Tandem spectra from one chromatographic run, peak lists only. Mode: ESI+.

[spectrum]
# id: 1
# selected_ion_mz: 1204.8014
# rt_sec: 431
Peak	Mass	Int.
1	965.648	49
2	964.640	176
3	963.642	321
4	484.331	41
5	483.323	231
6	482.321	999
7	464.317	41
8	341.300	26

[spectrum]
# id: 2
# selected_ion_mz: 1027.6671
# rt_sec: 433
Peak	Mass	Int.
1	548.355	52
2	547.351	239
3	546.350	999
4	525.372	41
5	524.368	156
6	487.281	30
7	104.111	81

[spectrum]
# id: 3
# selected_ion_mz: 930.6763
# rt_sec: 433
Peak	Mass	Int.
1	527.374	46
2	526.378	111
3	525.373	341
4	524.368	999
5	506.358	56
6	488.280	34
7	482.326	60
8	341.305	88
9	184.073	181
10	104.114	104

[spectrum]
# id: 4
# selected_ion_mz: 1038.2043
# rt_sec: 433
Peak	Mass	Int.
1	1028.673	39
2	1027.672	47
3	548.356	57
4	547.355	305
5	546.352	999
6	526.376	77
7	525.369	268
8	524.370	751
9	510.347	20
10	104.112	27

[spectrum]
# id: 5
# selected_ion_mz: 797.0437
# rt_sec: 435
Peak	Mass	Int.
1	627.465	25
2	548.351	51
3	547.352	251
4	546.351	999
5	526.370	56
6	525.368	272
7	524.368	885
8	487.273	64
9	184.073	92
10	104.110	107

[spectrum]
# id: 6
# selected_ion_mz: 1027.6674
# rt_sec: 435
Peak	Mass	Int.
1	550.386	55
2	548.361	69
3	547.352	309
4	546.350	999
5	525.375	91
6	524.368	536
7	504.301	38
8	487.280	67
9	184.073	73
10	104.111	88

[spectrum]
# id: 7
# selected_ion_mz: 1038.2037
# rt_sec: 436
Peak	Mass	Int.
1	1027.691	48
2	548.357	58
3	547.357	179
4	546.352	698
5	526.378	125
6	526.309	52
7	525.373	426
8	524.370	999
9	509.338	49
10	508.341	99

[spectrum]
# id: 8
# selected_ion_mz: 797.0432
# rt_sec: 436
Peak	Mass	Int.
1	548.353	74
2	547.354	318
3	546.350	999
4	526.376	99
5	525.367	239
6	524.368	793
7	488.272	32
8	487.276	108
9	184.071	71
10	104.112	202

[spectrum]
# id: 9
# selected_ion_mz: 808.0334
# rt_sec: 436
Peak	Mass	Int.
1	549.360	46
2	548.349	48
3	547.355	259
4	546.352	999
5	546.279	58
6	525.366	54
7	524.382	152
8	487.279	64
9	184.074	185
10	104.111	214

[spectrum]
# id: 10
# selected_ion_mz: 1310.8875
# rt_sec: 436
Peak	Mass	Int.
1	1070.725	31
2	1070.655	34
3	1069.733	29
4	1049.730	49
5	1048.735	156
6	1047.737	192
7	547.345	42
8	546.348	183
9	525.373	288
10	524.368	999

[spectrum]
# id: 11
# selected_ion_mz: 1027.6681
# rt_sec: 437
Peak	Mass	Int.
1	548.356	57
2	548.296	65
3	547.357	235
4	546.351	651
5	525.371	100
6	524.368	999
7	504.307	63
8	487.276	38
9	184.076	54
10	104.111	93

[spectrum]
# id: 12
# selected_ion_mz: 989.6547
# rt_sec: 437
Peak	Mass	Int.
1	546.349	262
2	524.367	423
3	509.344	310
4	508.339	999
5	504.306	227
6	490.328	175
7	482.322	792
8	464.317	247
9	367.318	287
10	341.306	234

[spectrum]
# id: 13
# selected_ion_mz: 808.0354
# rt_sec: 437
Peak	Mass	Int.
1	548.358	156
2	548.293	40
3	547.355	425
4	546.349	999
5	525.380	55
6	524.364	266
7	482.330	50
8	184.076	380
9	105.116	52
10	104.110	114

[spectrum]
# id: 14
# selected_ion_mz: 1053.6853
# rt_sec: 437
Peak	Mass	Int.
1	546.352	141
2	527.315	47
3	526.375	144
4	526.312	188
5	525.372	489
6	524.369	999
7	508.302	76
8	341.301	149
9	184.074	71
10	104.111	63

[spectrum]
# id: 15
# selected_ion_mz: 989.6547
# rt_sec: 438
Peak	Mass	Int.
1	546.347	365
2	525.371	233
3	524.369	999
4	508.337	578
5	504.302	225
6	483.325	222
7	482.322	522
8	464.312	145
9	341.306	252
10	184.074	142

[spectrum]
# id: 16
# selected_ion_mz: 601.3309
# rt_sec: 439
Peak	Mass	Int.
1	342.306	152
2	341.303	999
3	285.280	46
4	261.033	122
5	184.073	450
6	173.022	77
7	155.011	121
8	109.038	48
9	104.112	49
10	98.990	76

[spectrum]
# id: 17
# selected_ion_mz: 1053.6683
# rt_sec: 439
Peak	Mass	Int.
1	546.350	72
2	527.317	123
3	526.375	122
4	526.313	473
5	525.373	514
6	524.369	999
7	508.301	135
8	421.269	101
9	342.307	81
10	341.303	301

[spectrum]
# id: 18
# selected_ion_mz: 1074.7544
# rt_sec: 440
Peak	Mass	Int.
1	1074.753	152
2	551.387	340
3	550.385	999
4	549.298	93
5	548.294	316
6	547.353	291
7	546.350	660
8	525.370	96
9	524.369	464
10	104.111	83

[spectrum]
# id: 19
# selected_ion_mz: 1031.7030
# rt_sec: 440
Peak	Mass	Int.
1	551.388	272
2	550.385	773
3	548.297	159
4	546.352	221
5	525.371	200
6	524.369	999
7	508.337	304
8	504.302	144
9	367.318	138
10	104.111	196

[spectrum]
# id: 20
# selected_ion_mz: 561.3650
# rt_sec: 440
Peak	Mass	Int.
1	477.229	53
2	341.302	62
3	222.072	88
4	221.069	999
5	184.076	186
6	142.109	80
7	141.104	491
8	123.096	107
9	105.114	74
10	104.110	78

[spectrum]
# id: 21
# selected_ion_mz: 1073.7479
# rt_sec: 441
Peak	Mass	Int.
1	1073.749	265
2	551.387	265
3	550.384	999
4	549.298	52
5	548.294	198
6	547.356	56
7	546.350	183
8	525.371	104
9	524.368	387
10	104.111	64

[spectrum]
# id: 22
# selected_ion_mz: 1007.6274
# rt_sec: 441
Peak	Mass	Int.
1	546.349	119
2	526.380	71
3	526.311	130
4	525.374	169
5	524.370	615
6	483.325	285
7	482.322	999
8	464.313	220
9	342.306	115
10	341.303	412

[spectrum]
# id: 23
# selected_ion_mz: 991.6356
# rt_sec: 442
Peak	Mass	Int.
1	526.310	112
2	525.371	113
3	524.369	478
4	508.303	51
5	468.332	43
6	467.329	250
7	466.327	999
8	448.315	55
9	341.304	67
10	312.323	43

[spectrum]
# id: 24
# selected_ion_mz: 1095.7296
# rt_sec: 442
Peak	Mass	Int.
1	573.370	324
2	572.365	794
3	571.281	62
4	570.276	187
5	551.384	165
6	550.382	999
7	546.348	125
8	524.374	115
9	341.305	90
10	104.112	121

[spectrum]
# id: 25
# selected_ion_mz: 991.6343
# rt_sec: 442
Peak	Mass	Int.
1	527.318	44
2	526.312	129
3	525.373	100
4	524.368	265
5	508.302	33
6	468.334	44
7	467.329	258
8	466.326	999
9	421.263	30
10	341.303	93

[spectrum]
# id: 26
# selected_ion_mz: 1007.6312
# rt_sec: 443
Peak	Mass	Int.
1	546.349	66
2	526.309	102
3	525.373	74
4	524.371	341
5	483.325	248
6	482.320	999
7	464.313	161
8	421.271	79
9	342.309	88
10	341.305	484

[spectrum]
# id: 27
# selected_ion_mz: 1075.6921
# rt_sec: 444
Peak	Mass	Int.
1	552.390	45
2	551.391	268
3	550.386	584
4	550.304	75
5	549.297	292
6	548.294	999
7	547.353	71
8	546.350	145
9	524.370	147
10	104.112	42

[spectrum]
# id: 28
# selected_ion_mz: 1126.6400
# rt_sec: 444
Peak	Mass	Int.
1	600.399	84
2	527.316	225
3	526.311	999
4	524.365	147
5	509.298	108
6	508.300	218
7	421.273	224
8	342.310	82
9	341.301	403
10	106.055	96

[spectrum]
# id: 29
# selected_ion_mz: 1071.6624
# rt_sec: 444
Peak	Mass	Int.
1	551.392	61
2	550.384	354
3	549.299	251
4	548.292	999
5	547.353	85
6	546.350	325
7	525.374	55
8	524.370	117
9	461.261	35
10	104.112	60

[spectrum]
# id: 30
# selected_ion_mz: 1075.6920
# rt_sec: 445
Peak	Mass	Int.
1	552.394	41
2	551.388	134
3	550.385	486
4	550.303	54
5	549.300	251
6	548.295	999
7	547.354	41
8	546.351	139
9	524.365	125
10	184.077	48

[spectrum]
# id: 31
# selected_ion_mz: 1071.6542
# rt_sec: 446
Peak	Mass	Int.
1	551.389	55
2	550.385	235
3	550.300	34
4	549.296	198
5	548.295	999
6	547.352	74
7	546.352	298
8	524.368	89
9	207.999	35
10	104.111	38

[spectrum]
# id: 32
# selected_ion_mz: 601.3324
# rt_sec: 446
Peak	Mass	Int.
1	417.336	28
2	343.311	32
3	342.306	225
4	341.303	999
5	261.039	47
6	184.074	476
7	173.024	45
8	155.012	131
9	104.113	80
10	98.990	84

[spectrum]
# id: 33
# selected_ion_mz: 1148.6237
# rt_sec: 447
Peak	Mass	Int.
1	624.325	108
2	623.314	305
3	551.388	120
4	550.398	84
5	550.300	73
6	549.294	274
7	548.293	999
8	547.359	143
9	546.350	255
10	208.000	61

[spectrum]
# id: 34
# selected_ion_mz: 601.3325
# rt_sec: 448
Peak	Mass	Int.
1	342.308	197
2	341.303	999
3	267.266	45
4	184.075	346
5	173.019	64
6	155.011	207
7	109.107	41
8	109.031	38
9	104.112	55
10	98.990	90

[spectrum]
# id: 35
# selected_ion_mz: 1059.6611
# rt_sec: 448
Peak	Mass	Int.
1	548.296	156
2	538.383	63
3	535.356	300
4	534.353	999
5	526.303	167
6	525.369	113
7	524.371	257
8	516.346	145
9	394.337	94
10	393.334	225

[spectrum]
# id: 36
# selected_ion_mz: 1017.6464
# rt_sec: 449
Peak	Mass	Int.
1	548.298	118
2	534.361	164
3	526.316	188
4	524.365	258
5	496.340	594
6	493.344	286
7	492.343	999
8	355.319	160
9	341.301	112
10	106.054	119

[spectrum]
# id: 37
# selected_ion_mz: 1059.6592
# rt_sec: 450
Peak	Mass	Int.
1	548.293	311
2	536.351	156
3	535.359	476
4	534.354	999
5	527.317	128
6	526.310	295
7	524.369	408
8	516.339	235
9	393.328	128
10	341.303	159

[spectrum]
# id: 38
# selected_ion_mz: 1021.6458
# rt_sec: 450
Peak	Mass	Int.
1	548.299	81
2	526.309	131
3	524.367	159
4	497.349	230
5	496.339	999
6	492.342	139
7	479.329	60
8	478.325	142
9	355.322	176
10	341.308	156

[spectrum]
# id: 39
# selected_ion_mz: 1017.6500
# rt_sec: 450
Peak	Mass	Int.
1	550.384	154
2	548.283	218
3	546.348	159
4	526.312	336
5	524.362	248
6	496.340	999
7	493.337	186
8	492.344	679
9	478.337	166
10	355.320	244

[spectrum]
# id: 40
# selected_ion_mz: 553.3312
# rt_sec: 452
Peak	Mass	Int.
1	550.386	59
2	368.321	70
3	367.318	223
4	185.077	106
5	184.074	999
6	173.026	82
7	155.012	86
8	125.001	42
9	104.111	166
10	88.045	41

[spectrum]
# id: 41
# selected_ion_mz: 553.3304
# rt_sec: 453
Peak	Mass	Int.
1	380.316	104
2	368.321	146
3	367.318	622
4	293.283	60
5	185.077	157
6	184.074	999
7	173.024	87
8	155.012	117
9	104.111	205
10	98.987	81

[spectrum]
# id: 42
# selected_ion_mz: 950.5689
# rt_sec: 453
Peak	Mass	Int.
1	546.346	238
2	526.313	453
3	524.369	352
4	508.294	336
5	421.275	205
6	342.311	121
7	341.301	999
8	184.074	95
9	106.053	207
10	104.107	113

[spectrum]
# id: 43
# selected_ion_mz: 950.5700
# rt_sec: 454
Peak	Mass	Int.
1	546.345	130
2	527.318	294
3	526.312	708
4	524.375	361
5	508.306	246
6	422.283	148
7	421.265	304
8	342.308	189
9	341.301	999
10	155.013	131

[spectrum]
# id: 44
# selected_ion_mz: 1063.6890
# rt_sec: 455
Peak	Mass	Int.
1	1061.765	54
2	560.369	107
3	540.390	92
4	539.386	289
5	538.387	999
6	534.349	64
7	526.316	53
8	524.375	97
9	184.077	72
10	104.111	62

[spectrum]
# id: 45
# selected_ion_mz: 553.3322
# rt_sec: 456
Peak	Mass	Int.
1	550.387	68
2	368.321	239
3	367.319	666
4	293.290	66
5	185.076	73
6	184.074	999
7	173.020	86
8	155.012	127
9	104.110	189
10	98.989	130

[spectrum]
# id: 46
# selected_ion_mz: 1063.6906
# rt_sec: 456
Peak	Mass	Int.
1	560.368	79
2	548.282	97
3	546.356	99
4	539.385	388
5	538.384	999
6	524.367	116
7	508.303	80
8	466.333	59
9	341.322	74
10	104.112	56

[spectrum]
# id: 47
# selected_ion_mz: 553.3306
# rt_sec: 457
Peak	Mass	Int.
1	380.312	148
2	368.317	88
3	367.317	429
4	185.080	108
5	184.074	999
6	173.022	99
7	155.012	112
8	125.005	88
9	104.113	128
10	88.045	59

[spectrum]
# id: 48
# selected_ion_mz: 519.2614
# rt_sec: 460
Peak	Mass	Int.
1	519.265	999
2	459.248	48
3	433.155	99
4	381.328	71
5	346.346	40
6	195.006	40
7	184.074	179
8	146.981	38
9	104.112	71
10	86.106	29

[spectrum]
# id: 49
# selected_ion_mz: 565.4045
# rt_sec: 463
Peak	Mass	Int.
1	565.399	78
2	546.380	42
3	226.952	44
4	216.058	40
5	195.001	41
6	184.074	999
7	146.974	39
8	125.002	48
9	104.112	166
10	86.102	102

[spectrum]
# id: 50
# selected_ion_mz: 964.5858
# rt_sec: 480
Peak	Mass	Int.
1	552.407	195
2	527.310	210
3	526.311	464
4	524.371	124
5	508.301	246
6	421.266	420
7	354.298	221
8	342.305	149
9	341.304	999
10	106.055	261

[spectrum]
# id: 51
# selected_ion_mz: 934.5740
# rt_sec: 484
Peak	Mass	Int.
1	527.308	132
2	526.312	509
3	508.298	351
4	494.364	191
5	421.268	346
6	342.305	257
7	341.302	999
8	323.194	124
9	260.055	130
10	106.053	385

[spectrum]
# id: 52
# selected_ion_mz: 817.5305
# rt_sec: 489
Peak	Mass	Int.
1	431.246	44
2	410.269	71
3	409.272	163
4	297.279	39
5	185.078	50
6	184.074	490
7	170.031	64
8	169.027	999
9	113.002	88
10	97.107	34

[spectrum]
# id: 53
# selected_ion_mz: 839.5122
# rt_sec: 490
Peak	Mass	Int.
1	510.248	49
2	509.262	137
3	433.260	124
4	432.254	200
5	431.253	999
6	208.000	31
7	191.012	42
8	184.073	94
9	169.027	29
10	147.105	28

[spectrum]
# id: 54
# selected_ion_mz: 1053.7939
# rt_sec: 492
Peak	Mass	Int.
1	727.562	89
2	726.558	411
3	725.555	999
4	723.540	21
5	667.488	46
6	666.486	147
7	526.317	22
8	374.210	20
9	373.212	30

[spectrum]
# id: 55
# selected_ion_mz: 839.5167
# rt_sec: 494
Peak	Mass	Int.
1	651.523	38
2	509.268	55
3	433.263	102
4	432.253	175
5	431.252	999
6	337.269	25
7	247.241	24
8	184.074	85
9	169.027	67
10	112.999	28

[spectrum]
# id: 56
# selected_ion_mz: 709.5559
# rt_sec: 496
Peak	Mass	Int.
1	381.285	24
2	380.284	212
3	379.280	999
4	377.271	20
5	355.270	46
6	354.269	210
7	353.266	988
8	351.226	112
9	184.076	99

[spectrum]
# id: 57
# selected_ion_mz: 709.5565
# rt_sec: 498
Peak	Mass	Int.
1	380.280	253
2	379.280	999
3	373.208	75
4	355.270	56
5	354.270	240
6	353.265	957
7	351.229	99
8	349.213	110
9	185.078	42
10	184.074	116

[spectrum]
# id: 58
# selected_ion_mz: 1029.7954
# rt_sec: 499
Peak	Mass	Int.
1	727.564	139
2	726.559	420
3	725.554	999
4	667.485	66
5	666.492	231
6	623.316	83
7	545.498	101
8	544.488	112
9	542.496	63
10	184.079	56

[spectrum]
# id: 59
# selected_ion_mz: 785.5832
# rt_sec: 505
Peak	Mass	Int.
1	785.590	50
2	725.504	45
3	601.513	61
4	453.230	121
5	432.252	33
6	431.252	126
7	429.292	29
8	185.077	94
9	184.074	999
10	146.984	194

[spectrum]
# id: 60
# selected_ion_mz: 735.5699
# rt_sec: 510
Peak	Mass	Int.
1	479.254	115
2	454.234	150
3	453.234	328
4	431.253	109
5	380.277	194
6	379.284	547
7	209.083	106
8	185.083	90
9	184.074	999
10	177.116	123

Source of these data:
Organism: Mus musculus
MS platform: maXis 4G
Extract: methanol-water (7:3)
Material: colon
Treatment: glycocholic acid gavage
Title: Bile acids gavage experiment
Tags: bile acids, mice
Accession: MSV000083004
